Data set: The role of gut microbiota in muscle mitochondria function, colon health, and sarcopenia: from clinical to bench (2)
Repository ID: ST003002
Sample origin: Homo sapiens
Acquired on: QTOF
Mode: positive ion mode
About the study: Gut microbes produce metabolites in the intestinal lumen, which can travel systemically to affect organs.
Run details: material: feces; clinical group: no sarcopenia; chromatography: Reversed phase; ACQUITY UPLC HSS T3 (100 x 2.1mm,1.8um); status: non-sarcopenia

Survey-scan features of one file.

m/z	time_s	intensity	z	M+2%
188.176	41	1.3e4	-	-
322.989	41	2.9e3	-	-
165.001	41	1.5e3	-	-
210.158	41	1.4e3	-	-
262.978	41	4.7e3	1	-
247.004	41	2.0e3	-	-
420.965	41	1.9e3	-	-
404.990	41	1.7e3	-	-
226.131	41	1.6e3	-	-
502.967	41	1.5e3	-	-
486.993	41	1.1e3	-	-
344.981	42	3.2e3	1	18
145.170	42	1.9e3	-	-
584.969	42	1.6e3	1	47
104.993	42	1.4e3	-	-
518.942	42	1.2e3	-	-
278.952	42	1.5e4	1	24
376.929	42	1.2e4	1	27
360.955	42	8.2e3	1	19
136.940	42	6.2e3	-	-
600.942	42	3.1e3	1	40
540.934	42	2.0e3	-	-
442.957	42	2.0e3	-	-
616.917	42	2.0e3	-	-
524.960	42	1.5e3	-	-
300.946	42	1.4e3	-	-
284.972	42	1.2e3	-	-
458.932	43	2.3e3	-	-
392.905	43	1.4e3	-	-
218.943	43	1.1e3	-	-
146.165	44	3.1e3	-	-
226.131	46	2.0e3	-	-
145.170	47	5.4e3	-	-
376.929	47	3.3e3	1	-
86.097	47	1.5e3	-	-
360.955	47	1.4e3	-	-
136.940	48	1.5e3	-	-
203.087	48	1.6e4	1	5
235.202	48	8.9e3	1	-
279.998	48	1.9e3	-	-
325.200	48	1.5e3	-	-
104.107	49	8.9e4	1	-
170.058	49	2.6e4	1	4
301.152	49	3.5e3	-	-
187.113	49	3.4e3	-	-
247.202	49	1.4e3	-	-
210.157	49	1.3e3	-	-
154.084	49	7.0e3	-	-
182.058	49	6.4e3	-	-
146.154	49	4.7e3	-	-
124.025	49	3.6e3	-	-
285.178	49	3.2e3	-	-
166.084	49	2.6e3	-	-
94.065	49	2.4e3	-	-
268.142	49	2.2e3	-	-
294.037	49	1.3e3	-	-
260.053	49	1.2e3	-	-
188.176	50	5.1e4	1	-
132.102	50	2.3e4	1	-
144.102	50	7.8e3	-	-
179.147	50	5.1e3	1	-
171.149	50	4.8e3	1	-
287.244	50	3.5e3	-	-
423.244	50	2.9e3	-	-
130.109	50	2.7e3	-	-
202.191	50	2.1e3	-	-
261.195	50	1.9e3	-	-
138.055	50	1.2e3	-	-
205.191	50	1.2e3	-	-
160.134	50	2.4e5	1	-
146.118	50	2.2e4	1	-
118.086	50	8.4e3	-	-
100.076	50	7.9e3	1	-
101.060	50	6.2e3	-	-
124.040	50	2.2e3	-	-
189.160	50	1.9e3	-	-
70.065	50	1.6e3	-	-
256.082	50	1.4e3	-	-
114.091	50	1.2e3	-	-
230.187	51	2.1e5	1	-
165.132	51	4.6e4	1	-
229.155	51	3.2e3	-	-
288.119	51	1.3e3	-	-
130.087	51	1.1e3	-	-
254.139	51	5.3e3	1	-
292.150	51	3.0e3	-	-
276.155	51	1.3e3	-	-
145.133	51	1.2e3	-	-
363.068	52	4.1e3	-	-
347.093	52	1.4e3	-	-
268.142	52	2.1e3	-	-
252.168	52	1.5e3	-	-
146.165	53	4.0e4	1	-
129.139	53	5.8e3	-	-
204.207	53	2.4e3	-	-
112.113	53	2.2e3	-	-
245.233	53	2.1e3	-	-
84.081	53	1.9e3	-	-
381.038	53	3.4e4	1	29
303.023	53	1.1e4	1	28
129.514	53	2.7e3	-	-
401.003	53	2.6e3	1	30
385.029	53	1.8e3	1	26
225.009	53	1.6e3	-	-
239.026	54	1.6e5	1	15
161.012	54	4.5e4	1	11
397.015	54	1.7e4	1	16
319.001	54	1.5e4	1	15
240.987	54	3.8e3	-	-
82.997	54	3.0e3	-	-
333.017	54	1.4e3	-	-
461.011	54	1.2e3	-	-
116.978	54	1.1e3	-	-
255.004	54	1.3e5	1	5
176.990	54	9.8e4	1	2
98.976	54	2.0e4	-	-
334.978	54	6.9e3	1	7
145.170	54	6.9e3	-	-
412.992	54	4.2e3	1	11
256.965	54	3.4e3	-	-
130.012	54	3.1e3	-	-
210.157	54	3.1e3	-	-
90.507	54	2.9e3	-	-
130.123	54	2.9e3	1	-
156.150	54	2.0e3	-	-
122.500	54	1.7e3	-	-
83.493	54	1.4e3	-	-
226.131	54	1.3e3	-	-
416.980	54	1.3e3	-	-
322.990	54	1.1e3	1	-
188.176	55	2.5e5	1	-
90.007	55	1.6e4	-	-
129.013	55	1.3e4	-	-
171.149	55	1.1e4	1	-
100.076	55	9.3e3	-	-
82.495	55	7.4e3	-	-
121.502	55	5.4e3	-	-
137.002	55	5.1e3	-	-
205.191	55	4.2e3	1	-
258.994	55	3.6e3	-	-
243.017	55	2.3e3	-	-
309.226	55	2.3e3	-	-
246.218	55	2.0e3	-	-
74.983	55	1.9e3	-	-
180.981	55	1.6e3	-	-
117.102	55	1.5e3	-	-
325.200	55	1.3e3	-	-
202.192	55	1.6e4	1	-
101.004	55	4.6e3	-	-
287.244	56	1.4e4	1	-
90.483	56	4.4e3	-	-
81.991	56	1.7e3	-	-
74.479	56	1.5e3	-	-
91.005	56	3.4e3	-	-
204.098	56	1.3e3	-	-
236.175	56	1.2e3	-	-
97.995	57	1.3e4	-	-
58.988	57	4.2e3	-	-
94.065	57	3.4e3	-	-
241.999	57	1.5e3	-	-
98.993	57	1.5e3	-	-
72.081	57	6.2e4	1	-
351.975	57	1.2e3	1	25
118.086	58	9.0e3	-	-
131.118	58	4.2e3	-	-
123.055	58	3.6e3	-	-
114.091	58	3.5e3	-	-
301.260	58	1.7e3	-	-
216.207	58	5.1e3	1	-
257.978	58	1.7e3	-	-
130.109	59	1.7e4	-	-
101.060	59	7.5e3	1	-
150.077	59	2.4e3	-	-
132.102	59	2.2e3	-	-
110.061	59	1.3e3	-	-
329.988	59	1.2e3	-	-
160.134	60	2.6e5	1	-
251.975	60	7.4e3	1	-
192.962	60	3.4e3	-	-
226.108	60	1.7e3	1	-
144.988	60	1.1e3	-	-
79.022	60	4.2e5	1	3
146.154	60	1.2e4	1	-
146.118	60	2.8e3	-	-
63.999	60	2.6e3	-	-
105.981	60	1.6e3	-	-
179.147	61	1.6e4	1	-
189.160	61	1.0e4	1	-
70.065	61	4.3e3	-	-
86.097	62	1.1e4	1	-
171.149	62	1.2e4	1	-
276.155	62	6.0e3	1	-
216.171	62	1.2e3	-	-
292.150	63	1.1e4	1	-
145.134	63	5.1e3	-	-
274.140	63	3.0e3	-	-
128.107	63	1.7e3	-	-
254.139	64	4.9e4	1	-
174.124	64	3.0e3	-	-
491.246	64	2.9e3	-	-
88.076	64	1.5e3	-	-
187.180	65	1.4e3	-	-
230.187	66	4.5e5	1	-
100.076	66	8.4e3	1	-
114.091	66	1.3e3	-	-
194.118	67	1.9e3	1	-
150.058	67	1.7e3	-	-
137.046	68	3.3e4	1	-
136.062	68	1.8e4	-	-
124.040	68	9.8e3	-	-
182.081	68	5.0e3	1	-
250.093	68	4.1e3	1	-
204.134	68	4.0e3	1	-
226.082	68	2.5e3	-	-
260.160	68	2.0e3	-	-
332.181	68	1.8e3	-	-
210.112	68	1.7e3	-	-
159.028	68	1.7e3	-	-
164.074	68	1.6e3	-	-
212.093	68	1.5e3	-	-
254.089	68	1.5e3	-	-
241.155	68	1.3e3	-	-
152.056	68	1.3e3	-	-
292.150	68	6.0e3	1	-
274.140	68	4.4e3	1	-
70.065	68	3.5e3	-	-
276.155	68	3.1e3	1	-
360.165	68	2.9e3	1	-
165.055	68	1.7e3	-	-
145.133	68	1.6e3	-	-
436.191	68	1.5e3	-	-
271.139	68	1.3e3	-	-
186.124	69	5.2e3	1	11
162.059	69	4.7e3	-	-
330.154	69	3.1e3	1	-
256.129	69	2.7e3	-	-
348.176	69	1.7e3	-	-
215.103	69	3.7e3	-	-
268.118	70	3.4e3	-	-
342.154	70	2.4e3	-	-
172.108	70	1.6e3	-	-
153.035	71	2.3e4	1	-
125.040	71	7.9e3	-	-
97.045	71	3.5e3	-	-
135.080	71	3.0e3	-	-
170.061	71	2.8e3	-	-
211.094	71	2.0e3	-	-
107.086	71	1.5e3	-	-
312.144	71	1.2e3	1	-
286.139	71	1.8e3	-	-
82.998	71	1.6e3	-	-
86.097	72	4.0e4	1	-
132.102	72	3.4e4	1	-
159.149	72	5.1e3	-	-
230.070	72	1.1e3	-	-
165.131	73	5.6e3	-	-
122.097	73	1.4e3	-	-
229.155	74	2.1e4	1	-
240.086	75	1.8e3	-	-
288.146	75	1.2e3	-	-
324.143	75	1.5e3	1	-
196.097	76	2.7e3	1	-
382.149	76	8.2e3	1	-
270.133	76	3.2e3	-	-
258.145	77	4.7e3	1	-
254.139	77	2.2e4	1	-
135.080	77	4.7e3	1	-
153.091	77	4.2e3	1	-
189.044	77	4.2e3	-	-
137.046	77	3.7e3	-	-
107.086	77	1.5e3	-	-
138.092	77	1.3e3	-	-
211.094	78	3.0e3	-	-
264.109	78	2.0e3	-	-
152.057	78	1.5e3	-	-
105.070	78	1.2e3	-	-
287.110	79	6.5e3	1	-
203.139	79	1.2e3	-	-
244.202	80	5.9e4	1	-
241.129	80	3.7e3	1	-
196.103	81	1.3e3	-	-
157.097	81	2.1e3	-	-
160.097	82	1.3e4	1	-
182.079	82	5.0e3	1	-
142.087	82	2.7e3	-	-
98.061	82	1.6e3	-	-
159.149	83	6.3e3	1	-
142.123	83	1.6e3	-	-
240.123	83	1.3e3	-	-
123.055	85	2.1e3	-	-
137.045	86	2.9e3	-	-
404.192	87	2.8e3	1	-
434.188	89	8.2e3	1	8
103.054	89	6.3e3	1	-
93.070	89	3.0e3	-	-
121.065	89	1.6e5	1	-
152.107	89	1.3e5	1	-
124.024	89	3.3e3	-	-
91.054	89	2.6e3	-	-
77.038	90	5.8e3	1	-
283.139	90	1.2e3	-	-
155.081	91	2.0e3	-	-
287.109	92	2.9e3	1	-
190.945	92	1.8e3	-	-
131.950	95	1.5e3	-	-
264.090	96	1.0e4	1	5
296.149	96	2.5e3	1	-
166.123	96	1.7e3	-	-
387.125	97	2.3e3	1	-
172.978	97	1.8e3	-	-
98.976	97	5.4e4	-	-
382.149	97	8.9e3	1	-
155.975	97	6.0e3	1	14
180.102	97	4.0e3	1	-
312.144	97	2.1e3	1	-
249.126	98	1.2e3	-	-
173.961	99	1.1e4	-	-
174.149	99	6.9e3	1	-
140.002	99	5.6e3	-	-
114.948	100	7.8e3	-	-
101.950	100	2.1e3	-	-
282.134	101	3.1e3	-	-
72.938	101	3.5e3	-	-
158.997	101	3.2e3	-	-
214.987	101	2.6e3	1	-
268.104	103	4.9e4	1	1
136.062	103	7.7e3	-	-
203.139	103	1.5e3	-	-
170.997	103	1.5e3	-	-
452.175	104	2.7e3	1	-
203.059	105	1.2e3	-	-
157.017	105	6.2e3	1	-
232.003	105	3.9e3	1	-
457.131	105	3.2e3	1	-
101.060	105	2.0e3	-	-
217.039	105	1.6e3	-	-
173.129	107	5.7e3	1	-
308.134	107	4.9e3	1	-
195.110	107	2.5e3	-	-
131.118	107	2.2e3	-	-
114.091	107	1.7e3	-	-
173.165	107	1.4e3	-	-
313.089	108	7.8e3	1	-
111.044	108	3.9e3	-	-
252.109	108	1.5e3	1	-
329.063	108	3.0e3	1	11
324.143	108	1.2e3	-	-
120.081	109	8.7e4	1	-
166.087	109	6.7e4	1	1
103.055	109	6.9e3	1	-
131.050	109	2.7e3	-	-
107.049	109	2.2e3	-	-
264.054	109	2.0e3	-	-
315.104	109	1.8e3	1	-
77.039	109	2.5e3	-	-
149.060	109	1.3e3	-	-
191.118	111	6.1e3	1	-
158.081	111	2.7e3	-	-
148.076	111	1.7e3	-	-
162.055	112	3.2e3	-	-
70.065	112	2.4e3	-	-
475.141	112	1.5e3	1	-
205.097	112	4.1e3	1	-
167.070	112	2.4e3	-	-
207.063	112	2.2e3	-	-
309.181	113	2.1e3	1	-
127.050	113	1.3e3	-	-
203.139	113	1.7e3	-	-
231.084	114	1.2e3	-	-
171.113	114	2.3e3	-	-
311.073	114	1.2e3	-	-
258.218	116	2.3e4	1	-
209.079	116	1.2e3	-	-
205.134	117	3.3e4	1	-
219.113	117	1.7e4	-	-
160.076	117	7.2e3	1	-
273.029	117	1.8e3	-	-
100.076	118	3.5e5	1	-
122.058	118	1.2e4	1	-
198.044	118	9.8e3	1	-
297.111	118	1.7e3	-	-
82.066	118	1.5e3	-	-
199.144	118	1.3e3	-	-
214.016	118	1.2e3	-	-
231.170	121	1.7e3	-	-
240.134	121	3.9e3	1	-
217.105	122	5.8e3	1	-
195.123	122	3.0e3	-	-
269.099	122	1.3e3	-	-
182.079	122	1.4e3	-	-
186.124	122	1.4e3	-	-
475.141	123	1.4e3	1	-
268.118	124	6.3e3	1	-
220.118	124	5.8e3	1	-
242.100	124	2.0e3	-	-
290.100	124	1.3e3	-	-
88.076	126	1.7e3	-	-
268.155	127	4.5e4	1	1
457.131	127	1.9e4	1	-
452.176	127	1.1e4	1	-
